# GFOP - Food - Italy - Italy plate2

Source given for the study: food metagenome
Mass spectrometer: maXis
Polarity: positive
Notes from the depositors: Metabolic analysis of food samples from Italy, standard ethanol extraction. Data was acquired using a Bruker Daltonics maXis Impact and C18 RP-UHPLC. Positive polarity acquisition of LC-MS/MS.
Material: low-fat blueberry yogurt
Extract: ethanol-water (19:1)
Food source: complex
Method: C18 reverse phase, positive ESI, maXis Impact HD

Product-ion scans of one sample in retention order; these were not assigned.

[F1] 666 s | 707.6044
184.073 <1.00>
185.076 <0.09>
645.547 <0.02>
646.542 <0.02>
705.588 <0.16>
707.605 <0.83>

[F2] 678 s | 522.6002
298.341 <0.03>
522.599 <1.00>

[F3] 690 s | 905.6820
286.991 <0.10>
333.205 <0.12>
819.623 <0.17>
859.641 <1.00>
860.644 <0.55>
861.656 <0.13>
887.672 <0.30>
888.680 <0.26>
903.673 <0.12>
905.687 <0.64>

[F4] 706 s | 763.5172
98.070 <0.04>
101.070 <1.00>
164.007 <0.14>
601.482 <0.04>
601.521 <0.06>
623.507 <0.12>
624.500 <0.04>
721.484 <0.12>

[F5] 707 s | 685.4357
685.436 <1.00>

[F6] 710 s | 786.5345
123.093 <0.07>
124.086 <1.00>
125.081 <0.30>
184.074 <0.82>
185.078 <0.08>
551.327 <0.11>
601.517 <0.09>
602.524 <0.06>
607.396 <0.07>
783.576 <0.07>

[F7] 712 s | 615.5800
612.575 <0.02>
615.580 <1.00>

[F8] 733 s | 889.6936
317.208 <0.05>
573.486 <0.02>
595.463 <0.03>
611.462 <0.05>
612.470 <0.02>
633.404 <0.02>
633.449 <0.03>
634.455 <0.04>
887.671 <0.02>
889.691 <1.00>

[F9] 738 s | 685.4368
215.994 <0.03>
685.438 <1.00>

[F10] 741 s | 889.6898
317.211 <0.11>
318.210 <0.02>
574.490 <0.02>
595.460 <0.03>
611.461 <0.05>
612.467 <0.03>
633.447 <0.07>
634.452 <0.04>
887.671 <0.03>
889.690 <1.00>

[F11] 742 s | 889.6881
259.207 <0.02>
317.209 <0.09>
573.482 <0.03>
574.497 <0.02>
611.468 <0.02>
633.447 <0.09>
634.445 <0.05>
887.662 <0.03>
889.690 <1.00>
